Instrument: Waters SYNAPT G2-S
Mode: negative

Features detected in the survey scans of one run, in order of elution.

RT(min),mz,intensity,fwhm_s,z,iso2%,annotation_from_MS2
3.70,243.124,1.1e4,17,-,-,
3.70,207.064,9.7e3,21,-,-,
3.70,265.106,4.0e3,17,-,-,
3.76,401.180,9.0e3,17,-,-,
3.76,447.222,8.8e3,35,-,-,
3.76,343.139,6.9e3,28,1,-,
3.76,399.165,5.6e3,25,-,-,
3.76,405.175,2.5e3,25,-,-,
3.76,171.103,2.0e3,32,-,-,
3.83,459.149,7.4e4,12,1,-,
3.83,385.167,6.6e4,12,1,8,
3.83,481.131,2.7e4,12,1,-,
3.83,445.204,7.6e3,15,1,-,
3.83,283.118,6.2e3,12,-,-,
3.83,549.117,3.1e3,45,-,-,
3.83,239.129,2.9e3,20,-,-,
3.83,222.973,2.6e3,12,-,-,
3.89,229.017,6.3e3,12,-,-,
3.89,199.007,6.3e3,12,-,-,
3.89,263.089,2.8e3,24,-,-,
3.89,377.144,2.6e3,28,1,-,
3.89,197.118,2.0e3,40,-,-,
3.95,359.133,4.6e4,15,1,-,
3.95,183.102,2.7e4,15,-,-,
3.95,175.025,2.0e4,15,1,-,
3.95,427.121,1.7e4,15,1,-,
3.95,457.133,7.9e3,15,1,-,
3.95,363.165,7.7e3,15,-,-,
3.95,201.022,4.2e3,15,-,-,
3.95,479.115,3.8e3,15,1,-,
3.95,473.128,3.2e3,24,1,9,
3.95,495.109,3.2e3,20,-,-,
3.95,499.216,2.4e3,20,-,-,
3.95,245.139,2.3e3,20,-,-,
4.03,217.017,2.4e4,13,1,-,
4.03,273.043,4.8e3,20,-,-,
4.03,426.147,3.0e3,21,-,-,
4.03,387.074,3.0e3,17,-,-,
4.03,137.061,2.6e3,13,-,-,
4.03,227.128,2.5e3,17,-,-,
4.09,401.180,1.7e4,17,-,-,
4.09,383.170,7.5e3,25,-,-,
4.09,174.956,4.0e3,73,-,-,
4.09,469.167,3.3e3,17,-,-,
4.09,343.085,2.3e3,32,-,-,
4.17,265.107,1.1e4,17,-,-,
4.17,413.216,2.2e3,17,-,-,
4.23,187.097,3.8e4,12,1,-,C9H15O4-
4.23,209.079,2.1e4,12,1,-,C9H14NaO4-
4.23,125.097,8.1e3,17,-,-,
4.23,425.216,7.0e3,17,-,-,
4.23,241.108,3.7e3,20,1,-,
4.23,447.186,3.7e3,17,-,-,
4.23,277.067,3.4e3,17,-,-,
4.23,471.223,3.0e3,17,-,-,
4.23,399.127,2.8e3,45,-,-,
4.31,485.164,7.8e4,15,1,-,
4.31,427.196,7.3e3,24,1,-,
4.31,387.200,5.7e3,20,-,-,
4.31,259.028,5.7e3,12,-,-,
4.36,396.111,2.3e4,12,1,-,
4.36,370.132,3.0e3,12,-,-,
4.36,411.201,2.7e3,28,-,-,
4.42,385.186,7.9e3,15,1,-,
4.42,373.149,7.8e3,12,1,-,
4.42,153.092,4.3e3,20,-,-,
4.42,364.048,4.2e3,12,-,-,
4.42,455.189,3.6e3,20,-,-,
4.42,219.064,3.5e3,15,-,-,
4.42,183.102,2.9e3,20,-,-,
4.42,441.137,2.1e3,17,-,-,
4.42,475.216,2.0e3,24,-,-,
4.50,269.150,1.1e6,13,1,1,C13H21N2O4-
4.50,337.137,3.7e4,17,-,-,
4.50,145.062,1.9e4,13,-,-,
4.50,251.140,1.9e4,13,-,-,
4.50,207.150,9.0e3,13,-,-,
4.50,389.144,5.4e3,17,1,-,
4.50,405.124,3.0e3,17,-,-,
4.50,489.139,2.7e3,25,-,-,
4.50,327.108,2.6e3,20,-,-,
4.50,399.107,2.4e3,20,-,-,
4.56,345.155,3.5e6,17,1,2,C16H25O8-
4.56,691.316,7.2e5,20,1,-,
4.56,713.297,4.0e5,32,1,7,
4.56,637.293,6.6e4,13,-,-,
4.56,405.175,5.0e4,17,1,-,
4.56,413.141,3.4e4,17,-,-,
4.56,485.164,2.8e4,12,-,-,
4.56,368.080,1.9e4,17,-,-,
4.56,445.079,9.8e3,28,-,-,
4.56,361.149,8.8e3,13,-,-,
4.56,465.104,4.5e3,20,-,-,
4.56,327.144,3.8e3,20,-,-,
4.56,375.165,3.6e3,17,1,-,
4.56,285.133,2.8e3,17,-,-,
4.56,444.070,2.8e3,20,-,-,
4.64,366.082,6.6e4,21,-,-,
4.64,201.022,1.2e4,13,-,-,C8H9O4S-
4.64,113.024,7.0e3,17,-,-,
4.64,427.158,6.0e3,25,1,-,
4.64,267.122,4.6e3,20,-,-,
4.64,227.129,2.7e3,17,-,-,
4.64,285.080,2.4e3,12,-,-,
4.64,341.088,2.2e3,12,-,-,
4.64,334.132,2.0e3,64,-,-,
4.70,383.152,1.7e4,21,-,-,
4.70,217.017,1.2e4,17,-,-,C8H9O5S-
4.70,385.147,7.3e3,20,1,-,
4.70,203.129,2.3e3,37,-,-,
4.78,269.139,4.9e3,20,-,-,
4.78,363.165,2.9e3,20,-,-,
4.78,388.183,2.2e3,25,-,-,
4.84,345.155,1.0e6,16,1,-,C16H25O8-
4.84,389.090,8.8e4,12,-,-,
4.84,413.142,7.7e4,16,1,-,
4.84,411.072,1.2e4,12,-,-,
4.84,429.195,1.1e4,23,-,-,
4.84,481.129,9.3e3,16,1,-,
4.84,433.113,6.6e3,16,-,-,
4.84,549.116,4.9e3,16,-,-,
4.84,444.071,3.3e3,25,-,-,
4.84,429.109,3.0e3,28,-,-,
4.84,403.113,2.8e3,33,-,-,
4.84,490.076,2.2e3,25,-,-,
4.84,494.054,2.2e3,33,-,-,
4.89,393.239,2.9e3,23,-,-,
4.97,338.070,4.0e4,13,-,-,
4.97,543.280,1.1e4,13,-,-,
4.97,381.137,7.9e3,13,-,-,
4.97,258.114,7.6e3,13,-,-,
4.97,383.170,7.2e3,12,1,-,
4.97,199.097,5.5e3,20,1,-,
4.97,340.071,2.4e3,13,-,-,
4.97,137.097,2.4e3,25,-,-,
5.03,398.127,2.2e4,13,1,-,
5.03,513.233,4.3e3,23,1,-,
5.11,433.207,8.9e3,16,1,-,
5.11,229.017,7.5e3,13,1,-,
5.11,425.180,6.6e3,16,1,-,
5.11,389.144,2.4e3,12,-,-,
5.11,185.118,2.2e3,16,-,-,
5.17,243.123,2.1e4,16,1,-,C12H19O5-
5.17,477.102,2.1e4,23,1,6,
5.17,455.154,1.6e4,16,-,-,
5.17,265.106,1.1e4,16,1,-,
5.17,199.134,9.3e3,16,-,-,
5.17,361.149,8.7e3,16,1,-,
5.17,499.084,5.8e3,23,1,8,
5.17,477.136,4.4e3,25,-,-,
5.17,217.018,2.5e3,13,-,-,
5.25,199.097,5.3e3,15,-,-,
5.25,226.018,4.5e3,15,-,-,
5.25,411.202,4.3e3,12,-,-,
5.25,396.111,4.1e3,12,-,-,
5.25,479.228,3.0e3,15,-,-,
5.25,413.216,2.3e3,20,-,-,
5.25,145.931,2.2e3,98,-,-,
5.31,471.223,6.7e3,15,-,-,
5.31,493.206,2.3e3,12,1,-,
5.31,407.191,2.1e3,16,-,-,
5.36,342.101,2.5e4,12,1,-,
5.36,385.185,7.6e3,20,1,-,
5.36,174.956,4.0e3,81,-,-,
5.36,475.232,2.6e3,40,-,-,
5.44,405.175,7.2e3,20,-,-,
5.44,141.092,4.4e3,13,-,-,
5.44,112.986,4.2e3,49,-,-,
5.44,273.170,2.4e3,25,-,-,
5.50,199.097,1.5e4,21,1,-,
5.50,221.080,9.7e3,25,1,-,
5.50,289.066,2.0e3,28,-,-,
5.58,445.189,1.2e4,21,-,-,
5.58,495.125,6.3e3,13,-,-,
5.58,541.264,5.5e3,16,-,-,
5.58,185.119,4.3e3,21,1,-,
5.58,383.133,2.0e3,20,-,-,
5.64,439.159,1.6e5,13,-,-,C21H27O10-
5.64,543.279,6.7e4,16,-,-,
5.64,461.141,4.0e4,13,-,-,
5.64,473.144,3.7e4,13,1,-,
5.72,377.181,1.0e4,15,1,-,
5.72,155.108,5.4e3,23,-,-,
5.72,399.163,3.1e3,15,-,-,
5.72,387.192,3.0e3,15,-,-,
5.78,213.023,1.5e4,15,-,-,
5.78,383.170,1.3e4,20,-,-,
5.78,401.145,5.4e3,17,1,-,
5.78,475.217,3.3e3,15,-,-,
5.78,375.165,2.6e3,37,-,-,
5.83,465.195,5.7e4,29,-,-,
5.83,347.171,4.0e4,12,-,-,
5.83,532.179,3.3e4,28,-,-,
5.83,473.238,9.4e3,28,-,-,
5.83,415.158,4.9e3,12,-,-,
5.91,198.113,1.4e5,20,-,-,
5.91,387.165,1.5e4,25,-,-,
5.91,243.124,8.2e3,25,-,-,
5.91,396.112,4.0e3,20,-,-,
5.91,401.180,3.6e3,25,-,-,
